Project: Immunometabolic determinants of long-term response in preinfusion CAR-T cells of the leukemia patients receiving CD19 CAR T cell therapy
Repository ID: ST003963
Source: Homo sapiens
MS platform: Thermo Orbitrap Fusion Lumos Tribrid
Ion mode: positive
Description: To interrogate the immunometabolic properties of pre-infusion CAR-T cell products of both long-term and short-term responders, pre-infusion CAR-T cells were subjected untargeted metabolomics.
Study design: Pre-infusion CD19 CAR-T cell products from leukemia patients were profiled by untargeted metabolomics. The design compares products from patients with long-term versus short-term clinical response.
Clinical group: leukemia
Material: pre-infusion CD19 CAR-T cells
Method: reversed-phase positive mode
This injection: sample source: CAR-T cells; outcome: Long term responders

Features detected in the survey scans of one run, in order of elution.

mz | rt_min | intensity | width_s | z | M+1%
779.8836 | 5.24 | 1.2e6 | 4 | - | -
1071.4599 | 5.24 | 1.2e6 | 4 | - | -
857.1696 | 5.24 | 1.2e6 | 3 | 2 | 95
714.4762 | 5.24 | 1.1e6 | 5 | 3 | 181
952.4097 | 5.24 | 1.1e6 | 4 | 3 | 119
952.8550 | 5.24 | 1.1e6 | 4 | - | -
1071.3346 | 5.24 | 9.7e5 | 4 | 2 | 74
714.9772 | 5.24 | 9.0e5 | 4 | 1 | 7
1224.3806 | 5.24 | 7.9e5 | 3 | - | -
715.0610 | 5.24 | 7.3e5 | 4 | - | -
1071.2096 | 5.24 | 6.8e5 | 3 | 2 | 180
1071.9612 | 5.24 | 5.6e5 | 4 | - | -
857.0698 | 5.24 | 5.1e5 | 4 | 1 | 27
769.1521 | 5.24 | 4.9e5 | 4 | - | -
780.0659 | 5.24 | 4.8e5 | 3 | - | -
1072.0855 | 5.24 | 4.3e5 | 4 | - | -
1224.6676 | 5.24 | 4.3e5 | 4 | - | -
705.1397 | 5.24 | 4.2e5 | 4 | - | -
659.6715 | 5.24 | 4.1e5 | 4 | - | -
1224.2379 | 5.24 | 4.0e5 | 3 | - | -
178.2848 | 5.24 | 3.7e5 | 6 | - | -
1224.0945 | 5.24 | 3.1e5 | 4 | 1 | 53
123.1168 | 5.24 | 2.6e5 | 5 | - | -
650.8989 | 5.24 | 2.5e5 | 2 | - | -
939.9607 | 5.24 | 2.4e5 | 4 | - | -
1071.0828 | 5.24 | 2.4e5 | 4 | - | -
846.2674 | 5.24 | 2.3e5 | 4 | - | -
830.9255 | 5.24 | 2.3e5 | 4 | - | -
718.1457 | 5.24 | 2.1e5 | 4 | - | -
744.7717 | 5.24 | 2.0e5 | 5 | - | -
861.5725 | 5.24 | 1.8e5 | 6 | - | -
1071.5850 | 5.25 | 1.3e6 | 4 | - | -
779.9749 | 5.25 | 6.8e5 | 4 | - | -
1224.5239 | 5.25 | 5.3e5 | 4 | - | -
659.9026 | 5.25 | 5.2e5 | 4 | - | -
659.7485 | 5.25 | 5.2e5 | 4 | - | -
769.3339 | 5.25 | 5.0e5 | 3 | - | -
1224.8111 | 5.25 | 4.9e5 | 3 | - | -
769.2433 | 5.25 | 4.9e5 | 4 | - | -
705.0565 | 5.25 | 4.5e5 | 4 | 3 | 83
